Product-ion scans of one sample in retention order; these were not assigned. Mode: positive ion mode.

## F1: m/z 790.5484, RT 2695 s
184.059=38, 237.099=9, 267.209=4, 282.964=4, 352.327=11, 385.334=7, 437.291=8, 471.556=4, 493.459=5, 508.265=12, 524.504=15, 535.613=6, 542.341=7, 560.285=11, 572.426=7, 591.428=21, 605.609=100, 607.426=9, 618.508=13, 628.678=3, 647.584=4, 648.773=10, 649.618=33, 657.250=4, 702.579=7, 704.564=8, 712.620=17, 730.313=5, 731.276=7, 732.306=16, 747.476=10, 758.527=12, 770.089=11, 772.518=94, 773.620=70, 777.179=8

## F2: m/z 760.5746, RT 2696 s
183.967=100, 280.976=3, 281.986=2, 282.949=2, 431.184=1, 496.485=1, 504.297=3, 505.184=3, 520.366=3, 522.408=3, 547.407=2, 575.519=3, 577.521=1, 601.036=1, 601.663=1, 619.604=14, 662.595=1, 700.583=1, 701.567=2, 702.516=3, 742.536=49, 743.585=4

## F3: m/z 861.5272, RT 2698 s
189.110=4, 312.338=5, 313.389=5, 314.300=9, 339.177=4, 343.358=5, 344.297=4, 349.201=4, 425.222=15, 475.373=11, 499.321=5, 505.337=4, 523.209=65, 536.368=8, 542.390=5, 556.391=5, 599.705=14, 600.525=44, 601.564=100, 602.222=5, 618.524=5, 633.266=3, 645.379=5, 676.634=13, 716.147=6, 720.275=4, 745.591=4, 747.490=4, 767.542=4, 774.629=6, 785.500=4, 798.564=5, 801.354=8, 802.945=7, 843.503=34, 844.715=7

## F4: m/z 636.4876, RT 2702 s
184.035=100, 184.784=2, 353.314=3, 380.358=1, 398.158=2, 490.522=1, 496.403=1, 563.286=1, 581.392=55, 582.387=1, 588.420=2, 617.404=2, 618.353=4, 636.478=24

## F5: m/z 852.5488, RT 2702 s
371.184=17, 408.216=5, 557.238=8, 634.277=20, 665.680=27, 710.405=13, 765.494=24, 793.692=100, 794.651=11, 797.408=8, 806.732=25, 808.498=7, 825.405=32, 835.487=83

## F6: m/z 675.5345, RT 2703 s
148.975=1, 184.005=100, 184.926=1, 265.062=3, 298.287=2, 321.378=1, 322.133=1, 335.115=1, 391.125=2, 401.487=1, 425.445=1, 435.284=1, 462.329=1, 470.035=1, 502.352=2, 507.423=2, 519.757=2, 547.473=2, 557.452=1, 577.307=1, 598.481=1, 601.492=7, 607.663=1, 616.505=5, 618.894=2, 631.449=3, 632.247=2, 648.229=4, 657.510=24, 658.199=2, 659.052=1

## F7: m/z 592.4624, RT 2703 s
104.106=100, 124.998=4, 184.071=19, 229.176=2, 313.270=1, 451.407=1, 592.461=43

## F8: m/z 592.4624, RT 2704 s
125.086=4, 133.079=3, 184.166=10, 229.125=3, 280.193=24, 310.157=3, 313.235=7, 323.205=3, 355.197=3, 364.345=100, 395.344=4, 399.002=5, 405.413=3, 429.330=3, 446.262=2, 447.443=2, 462.402=2, 482.440=2, 498.460=7, 505.424=4, 511.828=6, 515.347=6, 516.360=3, 531.417=6, 532.368=9, 533.338=14, 534.432=11, 546.674=2, 547.354=4, 555.915=4, 556.933=2, 557.584=5, 573.865=23, 574.555=65, 575.352=29, 583.993=22

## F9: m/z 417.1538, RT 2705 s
91.053=4, 105.068=1, 117.009=3, 119.084=1, 133.099=3, 135.019=1, 147.018=4, 147.115=52, 151.073=1, 159.018=3, 159.078=4, 161.130=6, 165.029=4, 187.109=1, 189.161=4, 193.038=1, 205.037=1, 210.989=2, 215.080=2, 215.140=9, 223.049=12, 228.999=54, 241.059=2, 271.202=2, 279.111=8, 287.019=1, 305.030=8, 353.184=1, 361.092=18, 417.153=100

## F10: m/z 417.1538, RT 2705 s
147.063=3, 159.101=6, 165.072=2, 187.119=3, 189.184=2, 193.078=3, 205.115=1, 210.957=2, 215.119=18, 223.016=15, 225.085=2, 229.013=13, 241.021=2, 271.237=8, 279.079=53, 287.063=1, 297.179=2, 304.978=25, 306.079=1, 335.176=76, 353.345=2, 357.256=1, 361.070=100, 381.322=1, 399.310=6, 400.264=3

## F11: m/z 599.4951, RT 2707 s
91.053=24, 93.069=13, 95.084=40, 97.064=4, 97.100=8, 105.069=19, 107.084=8, 109.100=21, 117.068=7, 119.084=28, 121.100=11, 123.115=12, 129.068=4, 131.084=10, 133.099=21, 135.115=5, 137.131=5, 143.083=3, 145.099=7, 147.115=9, 149.130=2, 157.099=5, 159.114=3, 161.131=6, 171.115=6, 175.146=5, 185.130=4, 189.162=3, 199.145=3, 203.176=21, 239.233=9, 257.243=4, 269.222=6, 313.269=100, 367.279=10, 599.494=33

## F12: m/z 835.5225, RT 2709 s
184.236=30, 329.767=21, 358.104=15, 407.223=20, 437.486=11, 467.262=18, 475.580=7, 479.298=9, 494.545=16, 497.069=42, 535.484=17, 569.093=9, 575.658=39, 597.336=21, 613.603=25, 650.455=22, 651.146=14, 652.595=60, 657.487=58, 683.296=21, 691.355=23, 693.796=23, 715.813=10, 747.641=50, 748.770=65, 750.455=26, 776.210=20, 776.833=26, 779.932=25, 785.724=28, 817.696=100, 818.975=32

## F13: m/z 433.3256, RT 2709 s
98.983=100, 149.021=15, 208.950=24, 210.947=31, 212.944=3, 320.915=6, 322.911=4

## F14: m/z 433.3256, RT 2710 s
127.151=10, 141.164=15, 148.996=14, 209.029=8, 210.893=14, 275.145=30, 286.880=1, 289.111=36, 293.243=4, 307.230=7, 318.931=12, 319.920=2, 320.908=100, 322.016=4, 322.937=98, 357.265=1, 375.390=1, 377.134=3, 397.294=1, 415.297=5, 416.276=7

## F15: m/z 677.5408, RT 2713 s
124.998=1, 184.071=100, 185.074=29, 186.075=12

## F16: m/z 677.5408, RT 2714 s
166.133=1, 183.982=100, 185.058=28, 186.066=10, 309.249=2, 342.377=1, 393.348=2, 399.374=1, 442.827=5, 459.457=2, 516.450=1, 549.512=2, 575.484=1, 577.500=2, 587.738=1, 595.756=2, 607.698=2, 617.495=5, 641.975=1, 645.605=2, 659.655=14, 673.019=2

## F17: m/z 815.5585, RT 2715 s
184.089=75, 185.029=7, 186.054=8, 323.070=13, 364.346=29, 375.236=11, 496.533=27, 505.563=23, 553.484=21, 617.649=30, 631.562=36, 632.498=12, 647.851=15, 673.312=12, 701.429=14, 721.361=13, 727.602=8, 755.450=36, 757.596=15, 763.928=13, 771.059=20, 772.910=44, 774.780=11, 797.529=100, 798.352=23

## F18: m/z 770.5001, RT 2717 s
124.998=2, 184.071=46, 219.171=7, 334.172=99, 552.335=86, 770.499=100

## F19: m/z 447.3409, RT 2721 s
85.103=14, 141.068=76, 141.893=1, 149.025=4, 167.044=5, 289.059=64, 307.152=100, 429.315=2

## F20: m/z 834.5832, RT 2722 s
184.076=22, 271.189=2, 283.180=3, 428.426=3, 446.369=12, 477.207=7, 492.529=2, 543.883=3, 606.615=7, 612.273=3, 615.648=7, 635.623=9, 645.788=5, 648.906=7, 649.557=9, 651.789=8, 673.585=4, 684.286=7, 686.625=7, 702.657=4, 719.891=7, 747.760=32, 749.040=8, 771.794=5, 774.574=10, 775.583=25, 776.997=5, 784.720=3, 788.740=10, 792.658=8, 798.511=7, 799.483=3, 802.718=4, 816.728=100

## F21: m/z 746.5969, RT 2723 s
176.200=2, 184.045=100, 185.131=2, 238.060=2, 263.129=2, 267.296=2, 324.348=2, 364.351=30, 365.210=2, 366.337=4, 383.345=17, 411.322=3, 452.922=4, 468.429=2, 484.456=1, 485.452=2, 502.305=2, 508.382=2, 520.455=1, 522.207=2, 531.560=4, 547.582=3, 558.603=2, 583.554=2, 605.731=6, 612.545=1, 638.635=2, 660.736=2, 672.223=2, 683.302=3, 686.536=4, 687.592=3, 719.393=4, 728.482=15, 729.673=7, 730.489=2

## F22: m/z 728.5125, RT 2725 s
166.062=3, 183.993=100, 202.821=2, 266.333=3, 300.195=2, 311.335=3, 335.389=3, 389.362=6, 477.248=3, 510.299=5, 511.295=2, 557.464=3, 564.997=2, 574.131=2, 575.380=7, 590.625=2, 668.447=15, 669.617=2, 683.545=4, 686.604=3, 688.112=5, 709.607=4, 710.471=10, 711.650=17, 728.511=21

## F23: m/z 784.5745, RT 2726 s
184.015=100, 299.044=2, 323.263=3, 337.266=3, 339.286=4, 346.280=3, 361.292=3, 431.377=4, 437.342=3, 438.206=2, 445.301=33, 446.329=21, 459.342=19, 460.297=22, 474.417=3, 509.475=3, 544.480=7, 577.710=3, 598.280=3, 599.559=50, 600.453=4, 601.582=5, 622.532=2, 625.579=3, 643.646=17, 652.384=3, 686.584=9, 697.688=3, 699.584=3, 709.887=4, 725.458=53, 748.606=3, 759.562=3, 766.667=97, 767.563=19, 784.569=35

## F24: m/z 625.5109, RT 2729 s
91.053=56, 93.069=45, 95.084=100, 97.064=10, 97.100=30, 105.068=43, 107.084=35, 109.100=61, 111.115=9, 117.068=29, 119.084=56, 121.099=50, 123.115=25, 131.084=33, 133.099=37, 135.115=35, 137.130=10, 143.084=12, 145.099=23, 147.114=18, 149.130=16, 157.099=13, 159.114=17, 161.130=13, 163.145=10, 171.114=12, 173.130=12, 175.146=11, 185.129=10, 201.160=10, 203.176=16, 265.249=10, 269.222=9, 339.284=80, 393.296=9, 625.509=60

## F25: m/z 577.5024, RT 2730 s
91.053=4, 93.069=17, 95.084=85, 96.088=26, 97.100=24, 98.103=7, 105.069=4, 107.084=12, 108.087=4, 109.100=55, 110.103=17, 111.115=9, 119.084=5, 121.099=22, 122.103=9, 123.115=42, 124.119=14, 133.099=8, 134.103=4, 135.115=21, 136.119=7, 137.131=19, 138.134=7, 147.115=7, 149.130=11, 150.134=5, 151.146=8, 161.130=7, 162.133=4, 163.146=8, 175.146=5, 239.234=11, 240.237=10, 263.233=11, 264.237=12, 577.502=100

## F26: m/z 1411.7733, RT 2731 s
203.049=1, 208.055=4, 226.065=1, 388.116=43, 389.119=2, 550.166=30, 551.170=2, 696.222=2, 712.215=1, 722.543=2, 738.538=1, 874.266=1, 884.595=87, 885.597=14, 892.279=3, 900.590=2, 1046.645=46, 1047.648=9, 1249.722=4, 1265.716=4, 1266.713=1, 1411.773=100

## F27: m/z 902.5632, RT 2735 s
184.004=4, 237.167=7, 286.868=100, 302.105=4, 420.236=4, 485.233=7, 498.396=4, 523.815=6, 599.460=6, 639.572=10, 642.566=10, 649.749=4, 668.664=10, 680.637=4, 684.550=5, 690.795=9, 698.600=7, 713.074=11, 717.563=8, 730.862=7, 742.321=4, 770.888=6, 774.503=5, 782.582=10, 787.595=10, 799.371=12, 800.404=4, 817.756=25, 828.926=6, 830.682=8, 843.604=9, 844.822=19, 866.171=10, 874.642=10, 884.676=29, 885.656=22

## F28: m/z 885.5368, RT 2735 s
109.101=3, 184.070=100, 185.075=6, 200.212=3, 248.799=4, 281.750=3, 283.014=11, 313.242=4, 313.272=5, 318.901=3, 339.284=7, 369.273=9, 625.508=34, 731.516=4, 856.833=4

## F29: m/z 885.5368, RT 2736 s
184.133=7, 269.259=4, 283.017=4, 295.086=2, 297.264=2, 339.326=3, 343.298=3, 365.315=2, 510.597=2, 547.292=3, 603.599=3, 615.472=2, 622.545=2, 624.974=9, 625.577=100, 626.220=2, 643.578=3, 699.422=2, 713.737=4, 731.682=18, 732.499=2, 737.536=2, 785.563=3, 788.169=2, 793.580=8, 811.516=4, 817.793=3, 826.676=5, 829.646=3, 867.619=18, 868.620=6

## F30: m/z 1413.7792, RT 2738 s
203.049=2, 208.055=4, 226.065=2, 347.090=1, 365.099=1, 388.116=51, 389.119=17, 390.121=3, 550.166=35, 551.169=18, 552.174=5, 696.221=1, 697.226=2, 712.215=1, 713.223=1, 723.546=2, 739.535=1, 874.266=1, 875.269=1, 884.595=42, 885.598=92, 886.600=34, 892.279=3, 893.280=3, 901.588=2, 1046.646=16, 1047.650=54, 1048.650=24, 1250.726=4, 1251.726=3, 1266.719=4, 1267.722=2, 1298.005=1, 1413.777=100

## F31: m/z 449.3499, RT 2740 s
99.091=18, 128.141=3, 141.083=67, 142.074=77, 143.150=22, 148.971=15, 150.001=2, 167.064=4, 168.144=3, 192.243=5, 251.139=2, 265.249=5, 273.251=3, 289.318=26, 290.182=66, 291.104=81, 295.237=3, 303.275=2, 306.051=4, 307.223=31, 308.141=62, 309.131=100, 335.215=3, 349.354=8, 385.452=5, 390.288=2, 391.355=5, 393.075=16, 395.459=2, 405.431=4, 408.299=2, 413.500=6, 431.336=36, 432.313=11, 433.158=4, 441.364=2

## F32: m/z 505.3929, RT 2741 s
117.026=9, 193.047=5, 206.985=7, 320.340=10, 343.366=4, 351.159=6, 365.370=6, 367.444=10, 381.969=14, 395.203=4, 401.236=9, 402.050=7, 409.312=10, 411.394=6, 447.534=5, 463.558=24, 464.470=15, 472.426=10, 473.423=5, 487.368=81, 488.487=3, 496.885=100

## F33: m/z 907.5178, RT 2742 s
282.935=21, 625.502=10, 647.509=100, 665.557=4

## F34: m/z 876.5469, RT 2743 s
330.274=27, 387.981=9, 390.432=36, 424.076=12, 524.382=37, 599.617=27, 616.488=20, 637.693=8, 731.582=13, 750.376=13, 775.252=15, 788.513=24, 789.600=73, 791.732=20, 816.633=88, 817.737=59, 818.491=23, 829.108=18, 833.627=23, 857.179=16, 858.573=100, 860.228=32

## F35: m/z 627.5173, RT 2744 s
91.053=47, 92.056=15, 93.069=40, 95.084=91, 96.088=35, 97.100=28, 105.069=43, 106.072=13, 107.084=26, 108.087=11, 109.100=59, 110.103=14, 117.068=17, 118.071=12, 119.084=50, 120.087=27, 121.099=50, 122.103=20, 123.115=24, 131.084=24, 133.099=36, 134.102=19, 135.115=35, 136.119=14, 145.098=15, 147.114=17, 148.118=13, 149.130=16, 157.100=12, 203.176=15, 204.179=17, 339.284=40, 340.288=86, 341.291=42, 450.971=27, 627.517=100

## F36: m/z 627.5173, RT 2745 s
133.020=2, 144.079=2, 145.069=3, 160.082=2, 165.182=2, 187.210=2, 204.158=2, 206.153=3, 209.158=1, 214.182=3, 223.178=2, 229.189=2, 269.281=8, 270.209=10, 271.177=7, 273.323=2, 287.307=2, 288.282=2, 304.158=1, 305.238=2, 310.229=2, 314.231=2, 321.287=3, 339.270=29, 340.324=100, 341.274=74, 344.421=2, 345.361=4, 436.350=2, 503.460=2, 540.963=2, 542.335=4, 578.665=2, 583.498=5, 609.412=6, 610.364=1

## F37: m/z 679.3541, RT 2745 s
109.099=2, 110.996=2, 124.998=7, 133.084=2, 163.917=2, 167.868=2, 184.070=100, 185.074=27, 186.075=24, 187.078=5, 279.993=1, 309.275=3, 495.584=2, 538.163=2, 562.170=2, 574.169=2

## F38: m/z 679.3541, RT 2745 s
184.056=100, 185.234=10, 186.097=4, 187.069=7, 243.113=6, 262.287=3, 290.347=5, 310.250=9, 323.245=20, 361.342=6, 367.089=16, 423.384=16, 450.437=8, 455.441=5, 465.345=5, 478.482=5, 497.537=12, 499.498=5, 505.478=5, 511.552=14, 520.452=3, 556.560=8, 564.224=12, 574.602=12, 604.533=7, 617.504=16, 618.642=18, 621.524=23, 633.622=6, 635.494=28, 644.458=15, 660.765=40, 661.599=31, 662.541=70, 663.291=9

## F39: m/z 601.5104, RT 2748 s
91.053=5, 93.069=15, 95.084=65, 97.063=3, 97.100=21, 99.079=3, 105.068=4, 107.084=14, 109.100=47, 111.079=4, 111.115=10, 113.095=4, 119.084=6, 121.099=31, 123.115=27, 125.094=2, 133.099=12, 135.115=27, 137.130=13, 147.115=7, 149.130=18, 151.146=6, 153.125=3, 161.130=9, 163.146=11, 165.161=4, 175.146=7, 177.160=4, 189.161=3, 191.176=2, 245.223=4, 247.238=9, 263.233=15, 265.249=20, 314.272=2, 601.510=100

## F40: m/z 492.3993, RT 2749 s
106.865=23, 124.998=85, 149.022=81, 184.071=100, 206.782=25, 219.049=29, 236.233=41, 270.240=65, 474.460=60

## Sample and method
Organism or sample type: Homo sapiens
Acquired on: LTQ Orbitrap Velos
Preparation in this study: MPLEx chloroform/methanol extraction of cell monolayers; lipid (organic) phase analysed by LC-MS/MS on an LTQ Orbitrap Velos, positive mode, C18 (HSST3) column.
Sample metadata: treatment: pandemic H1N1 influenza virus (Cal04); method: lipidomics LC-MS/MS, positive mode, C18 column, LTQ Orbitrap Velos; material: cultured lung cells, lipid extract; extract: MPLEx chloroform/methanol, organic phase (lipids); time: 36 h; strain: Calu-3
Project: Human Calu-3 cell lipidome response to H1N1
